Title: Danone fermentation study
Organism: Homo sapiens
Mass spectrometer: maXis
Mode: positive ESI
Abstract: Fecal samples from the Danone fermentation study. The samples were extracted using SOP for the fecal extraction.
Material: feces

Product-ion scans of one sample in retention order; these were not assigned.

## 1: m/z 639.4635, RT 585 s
{"mz": [247.829, 175.133, 117.090, 438.290, 467.312, 81.031, 267.179, 447.292, 186.124, 563.373, 389.248, 302.208, 380.247, 99.079, 351.226, 505.339, 525.355, 409.267, 305.870, 233.175, 380.749, 621.420, 101.095, 496.329, 273.184, 228.815, 496.827, 157.118, 525.857, 438.793, 337.109, 248.167, 467.812, 561.365, 325.194, 583.396],
 "ab": [100, 84, 83, 81, 75, 75, 71, 71, 66, 65, 63, 61, 60, 58, 58, 49, 47, 45, 45, 44, 44, 42, 41, 41, 39, 38, 38, 35, 35, 34, 32, 31, 30, 30, 29, 28]}

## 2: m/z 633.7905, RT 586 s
{"mz": [117.091, 108.086, 99.080, 166.127, 447.298, 175.132, 137.108, 273.187, 233.173, 215.151, 115.074, 81.030, 631.388, 206.146, 505.332, 186.123, 389.247, 630.434, 195.149, 621.414, 195.805, 176.134, 101.095, 234.836, 445.280, 157.125, 259.849, 563.370, 197.113, 185.114, 253.844, 331.209, 254.181, 244.156, 302.205, 631.487],
 "ab": [100, 91, 76, 67, 61, 60, 55, 48, 46, 40, 38, 35, 32, 32, 32, 30, 30, 28, 27, 25, 23, 23, 23, 22, 21, 20, 20, 20, 19, 18, 18, 16, 16, 15, 15, 15]}

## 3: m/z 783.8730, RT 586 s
{"mz": [783.874, 781.886, 782.225, 781.537, 87.043, 621.419, 467.309, 117.089, 737.497, 780.513, 679.465, 438.281, 389.270, 496.322, 267.178, 273.182, 525.360, 409.267, 780.569, 364.248, 780.230, 101.098, 313.203, 291.214, 186.129, 563.374, 305.874, 545.362, 343.273],
 "ab": [100, 16, 15, 10, 6, 5, 5, 4, 4, 4, 4, 3, 3, 3, 3, 3, 3, 3, 3, 3, 3, 3, 2, 2, 2, 2, 2, 2, 2]}

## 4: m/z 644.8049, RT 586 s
{"mz": [117.091, 505.334, 389.253, 247.831, 186.124, 438.289, 409.266, 621.417, 447.294, 563.378, 267.176, 380.248, 81.030, 175.133, 467.312, 244.164, 305.869, 215.145, 99.079, 248.164, 157.102, 438.791, 273.186, 302.211, 496.328, 467.810, 286.859, 233.175, 351.224, 429.281, 409.771, 525.352],
 "ab": [100, 84, 71, 70, 66, 66, 66, 65, 63, 52, 52, 51, 46, 45, 43, 42, 41, 40, 40, 39, 37, 36, 36, 34, 32, 32, 30, 29, 28, 28, 28, 26]}

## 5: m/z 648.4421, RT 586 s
{"mz": [648.443, 337.105, 117.090, 646.459, 247.830, 186.123, 646.790, 505.335, 267.177, 447.293, 389.250, 621.418, 325.222, 273.186, 215.144, 305.870, 248.164, 438.289, 338.109, 244.168, 563.377, 157.105, 81.031, 175.133, 409.265, 99.080, 467.310, 233.175, 380.244, 286.862, 302.205, 640.782, 363.914, 641.449, 467.811],
 "ab": [100, 10, 4, 4, 3, 3, 3, 3, 3, 2, 2, 2, 2, 2, 2, 2, 2, 2, 2, 2, 2, 2, 2, 2, 2, 2, 2, 1, 1, 1, 1, 1, 1, 1, 1]}

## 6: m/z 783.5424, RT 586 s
{"mz": [783.539, 781.885, 737.508, 621.415, 87.044, 117.091, 781.540, 554.876, 525.852, 525.347, 583.392, 679.464, 186.123, 445.230, 447.297, 781.218, 389.251, 233.175, 363.924, 467.327, 438.297, 115.074, 776.549, 496.335, 779.506, 409.755],
 "ab": [100, 18, 6, 6, 6, 5, 5, 5, 4, 4, 4, 4, 4, 4, 4, 4, 4, 4, 4, 3, 3, 3, 3, 3, 3, 3]}

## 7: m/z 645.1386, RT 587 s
{"mz": [447.294, 621.418, 117.091, 505.335, 438.289, 247.829, 563.375, 99.079, 267.175, 186.125, 175.132, 389.252, 305.871, 244.166, 273.187, 215.147, 380.245, 467.309, 409.270, 233.174, 525.350, 325.219, 81.031, 248.166, 306.208, 496.330, 157.121, 409.774, 506.336, 545.368, 622.423, 313.196],
 "ab": [100, 89, 88, 87, 84, 81, 79, 70, 69, 65, 61, 60, 59, 55, 54, 54, 54, 51, 51, 46, 44, 43, 41, 37, 36, 35, 34, 34, 32, 31, 30, 30]}

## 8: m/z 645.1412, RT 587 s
{"mz": [447.291, 621.421, 505.336, 438.289, 389.251, 563.376, 117.091, 99.080, 267.177, 247.828, 467.312, 525.353, 380.247, 496.328, 175.133, 81.032, 331.206, 409.267, 305.873, 344.903, 101.095, 244.165, 87.043, 448.299, 306.208, 273.189, 438.792, 215.146, 302.210, 233.174, 157.103, 186.124, 409.768],
 "ab": [100, 85, 83, 77, 71, 69, 67, 59, 54, 49, 48, 47, 42, 42, 42, 41, 40, 38, 36, 34, 34, 33, 33, 31, 30, 30, 29, 29, 27, 27, 27, 27, 26]}

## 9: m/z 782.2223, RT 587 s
{"mz": [782.217, 737.493, 679.455, 467.303, 447.291, 780.578, 117.092, 438.286, 554.372, 87.044, 175.132, 389.252, 313.200, 779.507, 525.357, 563.382, 496.335, 525.846, 305.869, 776.874, 699.974, 621.405, 698.462, 505.332],
 "ab": [100, 63, 48, 36, 35, 35, 34, 32, 31, 29, 28, 26, 26, 25, 25, 25, 24, 24, 22, 21, 21, 21, 20, 19]}

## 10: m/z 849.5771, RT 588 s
{"mz": [849.575, 847.092, 847.599, 845.596, 157.122, 847.261, 846.083, 235.159, 87.044, 337.101, 846.563, 846.914, 142.936, 365.139, 805.294, 805.529, 845.078, 826.580, 827.062, 295.194, 778.399, 178.006, 847.895, 101.094, 158.123, 845.839, 806.556, 827.579, 847.933, 845.655, 785.009, 847.193, 632.396, 842.000, 293.946, 741.326],
 "ab": [100, 27, 20, 12, 9, 8, 7, 7, 6, 6, 6, 6, 5, 5, 5, 5, 5, 5, 4, 4, 4, 4, 4, 3, 3, 3, 3, 3, 3, 3, 3, 3, 3, 3, 3, 3]}

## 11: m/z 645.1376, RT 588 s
{"mz": [247.829, 447.292, 186.123, 267.175, 305.871, 621.416, 81.031, 273.186, 99.080, 505.335, 389.252, 215.145, 563.377, 302.210, 175.133, 117.089, 409.270, 233.174, 380.246, 467.309, 244.166, 157.123, 306.205, 248.165, 496.330, 438.290, 467.810, 525.347, 409.766, 641.110, 286.861, 525.853],
 "ab": [100, 95, 93, 79, 78, 76, 76, 71, 70, 69, 68, 67, 61, 58, 56, 55, 54, 50, 48, 42, 42, 41, 40, 40, 38, 38, 35, 34, 30, 30, 29, 29]}

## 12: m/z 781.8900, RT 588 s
{"mz": [781.878, 779.512, 737.506, 621.420, 447.285, 496.329, 738.497, 117.089, 157.121, 554.368, 380.251, 325.221, 525.350, 679.446, 175.132, 99.080, 466.308, 779.562, 389.252, 780.233, 496.833, 505.335, 438.284, 233.178],
 "ab": [100, 77, 57, 55, 55, 48, 46, 46, 44, 41, 41, 38, 37, 37, 37, 36, 34, 33, 32, 31, 31, 31, 30, 29]}

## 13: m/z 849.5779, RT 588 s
{"mz": [849.576, 847.091, 847.592, 157.122, 846.586, 827.581, 847.686, 845.615, 827.059, 142.939, 846.915, 371.238, 87.043, 826.568, 805.544, 366.151, 215.170, 847.253, 175.130, 847.225, 784.243, 765.499, 806.522, 792.210, 215.145, 797.547, 798.568, 81.033, 116.082, 337.104, 172.068, 525.350, 845.034, 135.079, 443.162, 564.053],
 "ab": [100, 25, 20, 10, 8, 7, 6, 6, 5, 5, 5, 5, 5, 5, 4, 4, 4, 4, 4, 4, 4, 3, 3, 3, 3, 3, 3, 3, 3, 3, 3, 3, 3, 3, 3, 3]}

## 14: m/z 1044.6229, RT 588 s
{"mz": [961.164, 960.668, 961.671, 962.174, 959.639, 962.668, 960.143, 1040.179, 1040.683, 963.177, 961.062, 960.310, 1041.606, 958.677, 795.547, 1040.087],
 "ab": [100, 99, 78, 26, 17, 11, 10, 4, 3, 3, 3, 3, 3, 2, 2, 2]}

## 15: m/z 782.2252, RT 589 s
{"mz": [782.222, 117.090, 305.873, 87.043, 467.306, 438.293, 505.338, 325.222, 621.412, 737.504, 496.331, 779.511, 780.522, 563.379, 679.456, 186.122, 447.290, 99.080, 409.269, 409.776, 467.811, 101.096, 81.032, 389.252, 438.788, 525.856, 583.398],
 "ab": [100, 24, 20, 18, 18, 16, 16, 15, 15, 15, 14, 13, 13, 13, 12, 12, 11, 11, 11, 10, 10, 10, 10, 10, 10, 10, 9]}

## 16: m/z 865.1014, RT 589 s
{"mz": [865.102, 861.590, 862.119, 860.926, 862.636, 862.256, 861.239, 861.285, 137.110, 190.912, 863.580, 244.160, 99.080, 863.127, 197.083, 861.495, 807.593, 861.942, 157.121, 762.688, 430.891, 631.952, 823.096, 195.145, 223.077, 161.064, 389.248, 820.557, 323.889, 259.168, 818.570, 860.802, 117.097, 204.122, 471.294, 828.554],
 "ab": [100, 52, 36, 36, 25, 23, 21, 20, 18, 17, 16, 14, 14, 13, 11, 10, 10, 9, 9, 9, 8, 8, 8, 8, 8, 8, 8, 8, 8, 7, 7, 7, 7, 7, 7, 7]}

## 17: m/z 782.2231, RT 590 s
{"mz": [782.220, 737.501, 467.310, 679.458, 447.298, 117.091, 621.417, 496.327, 175.135, 467.803, 779.526, 525.361, 780.516, 505.325, 233.177, 313.199, 612.414, 554.876, 305.870, 496.833, 438.791, 247.834, 115.077],
 "ab": [100, 46, 38, 31, 29, 29, 27, 26, 25, 22, 22, 20, 19, 19, 18, 18, 18, 17, 17, 17, 16, 16, 16]}

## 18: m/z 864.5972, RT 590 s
{"mz": [864.600, 860.914, 862.622, 861.596, 862.124, 861.242, 860.580, 860.255, 860.638, 862.269, 862.937, 861.923, 233.175, 175.132, 648.114, 99.080, 435.373, 411.286, 505.335, 181.132, 365.132, 854.565, 291.214, 851.462, 293.201, 799.415, 186.132, 200.126, 371.237, 861.856, 295.189, 714.951, 101.057, 124.112, 177.117, 206.140],
 "ab": [100, 28, 20, 18, 17, 17, 15, 12, 10, 9, 8, 7, 6, 6, 5, 5, 5, 4, 4, 4, 4, 4, 4, 4, 3, 3, 3, 3, 3, 3, 3, 3, 3, 3, 3, 3]}

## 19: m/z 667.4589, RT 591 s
{"mz": [667.455, 365.138, 648.108, 505.335, 648.438, 81.031, 438.295, 648.759, 665.490, 649.122, 87.042, 99.079, 389.249, 157.124, 665.558, 255.155, 331.217, 496.268, 659.493, 603.401, 117.092, 287.198, 305.874],
 "ab": [100, 26, 21, 21, 20, 20, 16, 15, 14, 14, 13, 13, 12, 12, 11, 11, 10, 10, 10, 10, 9, 9, 9]}

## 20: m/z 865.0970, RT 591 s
{"mz": [865.105, 862.615, 861.263, 863.570, 862.111, 229.146, 861.579, 860.899, 157.121, 863.113, 861.927, 206.141, 862.272, 783.858, 215.180, 101.095, 186.128, 630.450, 117.089, 418.285, 116.078, 264.187, 823.815, 175.133, 862.928, 786.564, 643.790, 861.739, 214.147, 313.732, 830.058, 441.370, 784.208, 319.893, 341.990, 600.938],
 "ab": [100, 28, 13, 13, 12, 11, 10, 9, 9, 8, 8, 7, 7, 6, 6, 5, 4, 4, 4, 4, 4, 4, 4, 4, 4, 4, 4, 4, 4, 4, 4, 4, 4, 3, 3, 3]}

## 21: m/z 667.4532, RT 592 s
{"mz": [667.457, 247.829, 365.135, 115.077, 648.443, 648.780, 665.950, 175.132, 244.168, 665.409, 255.158, 665.461, 380.253, 87.044, 409.274, 648.113, 665.810, 366.137, 117.093, 215.148, 99.081, 665.570, 325.198, 383.267, 267.171, 437.794],
 "ab": [100, 12, 9, 7, 7, 7, 7, 7, 6, 6, 6, 6, 6, 5, 5, 5, 5, 5, 5, 5, 4, 4, 4, 4, 4, 4]}

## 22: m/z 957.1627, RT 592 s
{"mz": [957.166, 87.045, 737.500, 679.464, 563.372, 795.540, 621.420, 505.332, 117.090, 936.647, 937.147, 853.586, 447.292, 738.509, 680.467, 99.079, 622.421, 175.132, 796.562, 506.339, 912.625, 911.615, 854.596, 955.190, 233.171, 564.385, 899.945, 954.666, 937.632, 389.252, 735.482, 949.669],
 "ab": [100, 70, 66, 66, 61, 58, 58, 57, 45, 45, 44, 43, 38, 31, 31, 30, 29, 28, 28, 26, 23, 22, 21, 21, 18, 16, 16, 16, 15, 15, 15, 15]}

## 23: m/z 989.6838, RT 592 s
{"mz": [989.685, 987.720, 960.668, 987.210, 986.715, 337.108, 737.495, 87.043, 959.638, 961.669, 986.197, 795.546, 960.142, 961.175, 233.174, 853.575, 962.688, 902.103, 561.360, 117.091, 985.718, 984.613, 621.411, 901.599, 255.164, 838.165, 912.632, 389.259, 101.070, 371.233, 447.296, 240.160, 730.492, 671.444, 738.500, 940.321],
 "ab": [100, 27, 19, 16, 12, 10, 10, 9, 8, 7, 6, 6, 6, 6, 5, 5, 5, 4, 4, 4, 3, 3, 3, 3, 3, 3, 3, 3, 3, 3, 3, 3, 3, 3, 3, 3]}

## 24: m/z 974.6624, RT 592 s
{"mz": [974.667, 972.196, 972.684, 851.561, 337.099, 621.413, 115.074, 971.686, 809.564, 853.601, 919.306, 175.133, 972.433, 447.305, 951.152, 591.369, 919.663, 87.048, 331.226, 400.246, 881.514, 919.974, 935.406, 505.341, 679.465, 920.511, 969.690, 518.332, 648.457, 772.037, 835.934, 253.169, 205.122, 735.495, 918.016, 163.073],
 "ab": [100, 24, 22, 16, 15, 14, 13, 12, 11, 10, 10, 10, 10, 9, 9, 8, 8, 8, 8, 8, 8, 8, 8, 8, 8, 8, 8, 7, 7, 7, 7, 7, 7, 7, 7, 7]}

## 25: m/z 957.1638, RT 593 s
{"mz": [957.167, 87.044, 737.499, 621.416, 563.382, 936.634, 853.588, 795.552, 447.289, 937.647, 679.456, 937.128, 505.335, 954.695, 738.510, 99.080, 949.675, 389.252, 175.133, 796.545, 938.162, 911.630, 506.336, 854.581, 564.378, 680.471, 955.203, 953.158],
 "ab": [100, 57, 47, 45, 38, 28, 27, 27, 27, 26, 26, 25, 24, 20, 19, 19, 18, 18, 18, 17, 16, 16, 15, 14, 13, 13, 12, 11]}

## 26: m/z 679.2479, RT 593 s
{"mz": [365.136, 337.106, 677.412, 366.139, 338.108, 676.464, 339.113, 367.140, 675.944],
 "ab": [100, 49, 15, 14, 12, 3, 3, 3, 2]}

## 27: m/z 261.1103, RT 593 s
{"mz": [210.889, 246.904, 90.979, 238.881, 131.091, 191.905, 228.890, 256.885, 233.902],
 "ab": [100, 97, 88, 88, 67, 67, 55, 55, 52]}

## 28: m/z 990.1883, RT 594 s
{"mz": [990.188, 988.678, 987.715, 987.198, 986.695, 986.190, 988.218, 679.459, 737.507, 960.667, 960.145, 337.104, 961.684, 738.509, 117.092, 988.593, 795.549, 157.099, 99.082, 503.324, 505.331, 447.298, 175.134, 680.458, 338.108, 429.272, 961.168, 445.272, 853.579, 194.895, 621.429, 823.562, 988.172, 844.068, 987.621, 988.278],
 "ab": [100, 52, 16, 15, 7, 7, 7, 6, 5, 4, 4, 4, 4, 3, 3, 3, 3, 3, 3, 3, 2, 2, 2, 2, 2, 2, 2, 2, 2, 2, 2, 2, 2, 2, 2, 2]}

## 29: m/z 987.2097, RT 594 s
{"mz": [987.209, 737.502, 503.314, 969.664, 337.104, 984.752, 563.369, 902.092, 175.138, 505.331, 99.079, 157.124, 447.301, 901.586, 985.629, 738.509, 255.150, 985.664, 853.586, 387.235, 739.514, 982.641, 434.657, 736.511, 911.631, 977.673, 984.658, 985.247, 159.134, 984.912, 983.708, 621.425, 595.294, 677.453],
 "ab": [100, 29, 26, 25, 23, 23, 21, 21, 20, 19, 19, 18, 17, 17, 15, 15, 14, 14, 14, 13, 13, 13, 13, 12, 12, 12, 12, 12, 11, 11, 11, 11, 10, 10]}

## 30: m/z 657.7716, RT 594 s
{"mz": [657.777, 117.091, 99.079, 505.338, 175.135, 81.031, 101.098, 267.172, 186.124, 305.865, 467.306, 350.220, 244.173, 408.256, 87.042, 321.201, 387.228, 447.296, 389.249, 437.311, 598.293, 438.292, 496.336, 655.547, 118.094, 653.783, 135.116, 233.170, 583.381, 115.078, 467.816, 577.654],
 "ab": [100, 46, 32, 26, 23, 22, 21, 20, 19, 19, 18, 17, 17, 16, 16, 15, 15, 14, 14, 14, 13, 13, 12, 12, 12, 12, 11, 11, 11, 11, 11, 11]}

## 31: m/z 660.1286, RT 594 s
{"mz": [657.772, 657.440, 658.111, 117.090, 658.443, 186.126, 175.131, 99.080, 389.248, 81.030, 445.276, 447.297, 101.095, 437.279, 487.322, 505.337, 115.076, 503.327, 233.173, 244.167, 247.157, 227.814, 561.361, 302.212, 438.289, 621.417, 583.402, 657.101, 506.334, 157.121, 325.223, 313.205, 656.769, 350.214, 495.314, 267.177],
 "ab": [100, 87, 62, 39, 28, 21, 18, 16, 14, 14, 13, 13, 12, 12, 11, 11, 10, 10, 10, 9, 9, 9, 9, 8, 8, 8, 8, 8, 8, 8, 8, 8, 8, 7, 7, 7]}

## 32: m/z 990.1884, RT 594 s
{"mz": [990.187, 988.677, 987.207, 987.716, 988.217, 986.206, 986.693, 795.544, 737.498, 175.131, 563.378, 735.474, 365.137, 853.585, 87.044, 505.325, 679.458, 909.614, 988.545, 81.030, 621.401, 796.547, 389.265, 987.092, 338.105, 622.426, 117.090, 945.752, 503.309, 854.586, 429.281, 961.169, 960.172, 678.430, 234.175, 937.959],
 "ab": [100, 42, 20, 17, 10, 7, 5, 4, 4, 3, 2, 2, 2, 2, 2, 2, 2, 2, 2, 2, 2, 2, 2, 1, 1, 1, 1, 1, 1, 1, 1, 1, 1, 1, 1, 1]}

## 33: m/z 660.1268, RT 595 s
{"mz": [657.437, 657.775, 658.108, 658.444, 247.830, 117.090, 525.347, 227.811, 273.185, 305.874, 115.073, 175.132, 437.280, 505.335, 563.374, 408.255, 409.263, 81.032, 215.146, 622.421, 313.202, 466.298, 233.173, 137.106, 247.166, 387.230, 619.418, 372.240, 642.452, 331.216, 87.042, 101.097, 445.277, 657.101, 302.201, 380.751],
 "ab": [100, 89, 53, 42, 28, 21, 16, 15, 14, 13, 12, 12, 12, 12, 12, 11, 11, 10, 10, 10, 9, 9, 9, 9, 9, 9, 9, 9, 9, 9, 9, 9, 9, 8, 8, 8]}

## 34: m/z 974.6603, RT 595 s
{"mz": [974.665, 972.191, 972.684, 737.498, 157.122, 506.335, 679.468, 563.375, 505.346, 387.230, 661.448, 952.159, 591.359, 302.212, 175.132, 793.530, 971.685, 215.145, 951.668, 99.081, 87.046, 648.783, 389.274, 735.483, 115.073, 796.524, 970.675, 795.547, 264.173, 117.084, 678.440, 233.174, 504.319, 908.548, 360.243, 429.303],
 "ab": [100, 20, 16, 8, 8, 7, 7, 6, 6, 6, 6, 6, 5, 5, 5, 4, 4, 4, 4, 4, 4, 4, 4, 4, 4, 4, 4, 4, 3, 3, 3, 3, 3, 3, 3, 3]}

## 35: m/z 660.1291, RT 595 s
{"mz": [657.439, 657.773, 658.445, 658.102, 175.130, 117.090, 81.032, 445.271, 447.284, 621.407, 99.080, 408.257, 438.286, 273.183, 389.245, 247.827, 438.795, 267.176, 505.332, 157.119, 185.112, 215.152, 563.371, 137.105, 467.311, 380.750, 387.237, 466.293, 496.338, 657.106, 186.123, 380.246, 379.232, 286.861, 642.102, 656.763],
 "ab": [100, 99, 55, 45, 28, 22, 21, 18, 17, 17, 17, 16, 15, 14, 13, 12, 12, 12, 12, 12, 12, 11, 11, 11, 11, 11, 11, 10, 10, 10, 10, 10, 9, 9, 9, 8]}

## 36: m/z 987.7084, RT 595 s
{"mz": [987.708, 737.503, 969.670, 986.205, 563.374, 621.418, 795.544, 679.468, 447.289, 117.088, 984.731, 186.126, 853.578, 911.612, 561.355, 505.335, 909.608, 389.252, 99.080, 677.440, 157.126, 970.680, 967.641, 783.876, 978.704, 235.185, 331.207, 215.153, 793.514, 902.603, 966.132, 983.734],
 "ab": [100, 34, 29, 27, 25, 25, 21, 19, 19, 19, 18, 17, 16, 14, 12, 12, 11, 10, 9, 9, 9, 8, 8, 8, 8, 8, 8, 7, 7, 7, 7, 7]}

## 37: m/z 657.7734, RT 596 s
{"mz": [657.774, 117.091, 267.178, 305.869, 244.166, 496.329, 380.241, 389.251, 438.284, 101.095, 445.275, 175.133, 447.291, 525.350, 177.114, 525.848, 81.030, 87.043, 448.298, 467.305, 273.185, 467.806, 505.334, 371.243, 157.101, 185.119, 621.424, 286.856, 409.763, 603.405, 229.146, 302.199, 331.209, 115.074, 563.374, 409.260],
 "ab": [100, 36, 14, 13, 13, 12, 12, 12, 10, 10, 10, 9, 9, 9, 9, 9, 9, 9, 9, 8, 8, 8, 8, 8, 7, 7, 7, 7, 7, 7, 6, 6, 6, 6, 6, 6]}

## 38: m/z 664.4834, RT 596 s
{"mz": [117.092, 389.253, 621.418, 563.378, 81.031, 505.339, 447.291, 438.284, 496.334, 331.209, 302.208, 175.133, 305.872, 157.102, 503.322, 525.352, 409.267, 186.125, 467.818, 496.827, 313.200, 244.170, 467.314, 351.228, 273.186, 233.175, 248.162],
 "ab": [100, 80, 73, 72, 71, 68, 66, 65, 64, 60, 57, 56, 55, 55, 51, 50, 42, 41, 40, 40, 40, 39, 39, 38, 38, 36, 36]}

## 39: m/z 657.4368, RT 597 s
{"mz": [657.440, 438.289, 467.315, 380.246, 447.285, 503.323, 87.044, 244.164, 445.277, 247.829, 273.187, 117.091, 331.224, 505.332, 81.032, 186.126, 621.416, 389.244, 99.080, 506.328, 496.336, 175.131, 302.206, 655.782, 233.176, 554.875, 115.074, 267.171, 166.128, 206.136, 561.362, 409.272, 562.358, 315.207, 408.261, 228.144],
 "ab": [100, 32, 29, 28, 21, 20, 20, 19, 18, 18, 18, 18, 17, 16, 16, 16, 16, 15, 15, 14, 14, 14, 14, 13, 13, 12, 12, 12, 12, 12, 10, 10, 10, 10, 10, 9]}

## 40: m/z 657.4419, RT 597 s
{"mz": [657.447, 117.092, 409.269, 380.246, 505.343, 244.168, 389.244, 467.312, 305.206, 621.417, 487.322, 99.081, 467.819, 438.288, 525.358, 554.374, 115.077, 175.134, 342.217, 438.796, 81.032, 525.851, 653.782, 496.826, 157.118, 437.271, 267.179, 302.205, 331.213, 583.401, 563.382, 233.176, 305.873, 157.105, 447.291, 448.294],
 "ab": [100, 41, 33, 29, 26, 26, 24, 23, 21, 21, 21, 18, 18, 17, 17, 17, 17, 16, 16, 16, 15, 14, 14, 13, 13, 13, 13, 13, 13, 12, 12, 12, 12, 11, 11, 11]}
